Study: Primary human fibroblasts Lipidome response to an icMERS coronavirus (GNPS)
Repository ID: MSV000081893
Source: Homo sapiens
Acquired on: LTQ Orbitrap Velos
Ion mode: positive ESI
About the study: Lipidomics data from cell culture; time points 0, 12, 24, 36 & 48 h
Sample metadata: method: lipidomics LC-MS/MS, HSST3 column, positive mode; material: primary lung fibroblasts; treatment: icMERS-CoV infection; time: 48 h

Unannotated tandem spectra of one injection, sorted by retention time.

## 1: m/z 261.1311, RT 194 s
163.0757, 2 | 170.1106, 2 | 179.0098, 3 | 203.0681, 3 | 215.0879, 3 | 217.1490, 4 | 226.1388, 3 | 243.2109, 13 | 244.2279, 8 | 261.1332, 100

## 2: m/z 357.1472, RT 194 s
137.0479, 32 | 197.1591, 33 | 209.0781, 100 | 225.1381, 26 | 269.1397, 41 | 275.0829, 72 | 283.0883, 93 | 299.0976, 35 | 339.2644, 24 | 348.8391, 26

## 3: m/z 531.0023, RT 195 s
104.9922, 9 | 123.0412, 4 | 128.9532, 11 | 144.9844, 19 | 186.9949, 23 | 226.9871, 100 | 268.9977, 25 | 325.1602, 4

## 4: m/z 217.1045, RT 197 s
111.1388, 19 | 113.1504, 39 | 135.0286, 10 | 138.1697, 47 | 155.1465, 49 | 156.1984, 28 | 173.1449, 33 | 189.1474, 15 | 199.2462, 100 | 200.2002, 48

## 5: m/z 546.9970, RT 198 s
177.1155, 20 | 343.2430, 17 | 465.2851, 43 | 487.3069, 29 | 489.2906, 21 | 502.9244, 100 | 503.5912, 30 | 528.7225, 37 | 529.4274, 87 | 530.4534, 18

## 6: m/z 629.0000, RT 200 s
371.2442, 17 | 483.1313, 16 | 499.4598, 36 | 523.4257, 15 | 567.1533, 20 | 569.3676, 16 | 585.1060, 33 | 611.4801, 38 | 620.4588, 100 | 621.0823, 34

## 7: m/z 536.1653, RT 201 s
149.0446, 51 | 167.0552, 15 | 221.0838, 10 | 223.0631, 10 | 281.0507, 60 | 299.0613, 100 | 341.0170, 8 | 344.9757, 21 | 359.0279, 17 | 415.0358, 45

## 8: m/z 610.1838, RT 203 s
149.0445, 16 | 221.0836, 27 | 239.0942, 16 | 281.0505, 12 | 285.0090, 27 | 299.0611, 22 | 355.0690, 100 | 400.9837, 11 | 415.0354, 10 | 418.9943, 8

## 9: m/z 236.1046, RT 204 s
97.0885, 14 | 150.0311, 2 | 177.0545, 1 | 178.0623, 24 | 179.1063, 1 | 190.0622, 1 | 219.1012, 25 | 236.1040, 100

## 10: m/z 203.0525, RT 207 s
102.0807, 43 | 143.0051, 28 | 143.9727, 20 | 150.0141, 30 | 161.1512, 38 | 167.1871, 17 | 172.0531, 23 | 184.0813, 47 | 185.1253, 100 | 186.1649, 94

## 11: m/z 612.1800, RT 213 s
149.0444, 23 | 221.0836, 30 | 239.0942, 16 | 285.0090, 23 | 287.0056, 19 | 299.0610, 18 | 301.0576, 17 | 355.0688, 62 | 356.0694, 37 | 357.0665, 100

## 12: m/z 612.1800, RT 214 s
221.1272, 3 | 281.2282, 4 | 283.1461, 4 | 355.1263, 50 | 356.1618, 37 | 357.1278, 100 | 371.3112, 4 | 373.2685, 4 | 579.2869, 10 | 595.2872, 6

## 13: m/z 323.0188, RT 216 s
99.1373, 6 | 143.0073, 14 | 208.1129, 5 | 209.2678, 7 | 211.0255, 8 | 221.1984, 14 | 263.7588, 8 | 279.2751, 14 | 287.3499, 13 | 305.3273, 100

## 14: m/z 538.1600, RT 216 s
149.0443, 100 | 151.0409, 25 | 167.0550, 28 | 281.0504, 49 | 283.0476, 56 | 299.0609, 83 | 300.0612, 35 | 301.0579, 95 | 346.9731, 43 | 417.0333, 34

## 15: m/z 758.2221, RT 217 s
149.0443, 59 | 221.0834, 39 | 225.0420, 32 | 239.0939, 24 | 281.0503, 63 | 299.0607, 100 | 341.0169, 37 | 355.0686, 47 | 359.0273, 75 | 415.0348, 52

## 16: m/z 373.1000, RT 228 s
171.1288, 16 | 172.1892, 16 | 173.1943, 59 | 174.2021, 12 | 201.2307, 20 | 202.1525, 14 | 341.3222, 11 | 355.1865, 46 | 356.2641, 100 | 357.1353, 33

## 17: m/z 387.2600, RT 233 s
123.0415, 16 | 137.0569, 8 | 138.0647, 10 | 171.1487, 42 | 181.0830, 31 | 183.0623, 66 | 195.0985, 39 | 197.0778, 12 | 255.1196, 100 | 313.1616, 20

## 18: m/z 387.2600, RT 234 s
171.1185, 100 | 181.0350, 11 | 183.0254, 17 | 187.1265, 3 | 195.0602, 14 | 253.0700, 3 | 255.1171, 54 | 313.1578, 18 | 369.3100, 6 | 370.2998, 5

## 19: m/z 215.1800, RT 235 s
74.0471, 97 | 97.0817, 67 | 116.0061, 31 | 123.0618, 50 | 138.0911, 72 | 155.1890, 19 | 156.0976, 100 | 182.1310, 36 | 197.1324, 28 | 198.1986, 19

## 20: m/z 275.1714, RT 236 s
59.0712, 85 | 171.1779, 5 | 217.2224, 4 | 233.1881, 5 | 239.2761, 7 | 240.1547, 26 | 247.2337, 4 | 257.2057, 38 | 258.1633, 100 | 258.9974, 5

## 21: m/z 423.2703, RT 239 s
319.3194, 5 | 335.2408, 6 | 361.3285, 7 | 363.2169, 14 | 365.2133, 14 | 387.3613, 7 | 391.2556, 22 | 405.2780, 68 | 406.3386, 10 | 414.8786, 100

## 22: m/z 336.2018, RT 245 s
115.1192, 35 | 123.0725, 39 | 155.1433, 13 | 169.1542, 22 | 201.1565, 16 | 251.2358, 17 | 291.3249, 33 | 301.1718, 46 | 318.2787, 41 | 319.2013, 100

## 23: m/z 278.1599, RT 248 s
129.0718, 24 | 174.2150, 17 | 192.2089, 82 | 204.1508, 18 | 215.0990, 100 | 233.1445, 14 | 243.2318, 44 | 246.1806, 19 | 260.1497, 75 | 261.2376, 54

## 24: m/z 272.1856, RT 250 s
123.0815, 8 | 140.1505, 12 | 156.1677, 6 | 195.1666, 39 | 196.1503, 91 | 214.2360, 4 | 240.1938, 5 | 242.2090, 7 | 254.2726, 9 | 255.2047, 100

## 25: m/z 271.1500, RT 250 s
163.0723, 70 | 195.0983, 100 | 241.1401, 4 | 271.1487, 8

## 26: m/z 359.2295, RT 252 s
123.0413, 100 | 137.0568, 42 | 139.0722, 13 | 143.1174, 42 | 179.0673, 14 | 197.0776, 56 | 211.0933, 63 | 255.1196, 9 | 271.1132, 23 | 285.1297, 18

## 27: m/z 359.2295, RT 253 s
122.9833, 6 | 137.0023, 6 | 143.0943, 100 | 197.0623, 9 | 211.1431, 12 | 255.1642, 5 | 271.1294, 19 | 285.1752, 14 | 341.1855, 10 | 342.2043, 6

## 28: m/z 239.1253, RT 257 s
163.0583, 100 | 207.1163, 4 | 209.1536, 24 | 221.1243, 14

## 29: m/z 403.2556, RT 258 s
123.0413, 9 | 137.0569, 7 | 183.0622, 4 | 187.1434, 100 | 195.0985, 4 | 197.0777, 11 | 211.0932, 5 | 255.1195, 12 | 271.1131, 5 | 329.1569, 7

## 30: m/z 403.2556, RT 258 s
136.9609, 3 | 187.0949, 100 | 195.0480, 4 | 197.0522, 6 | 211.0370, 4 | 255.0957, 12 | 271.1248, 10 | 329.1310, 20 | 343.2245, 5 | 385.1352, 3
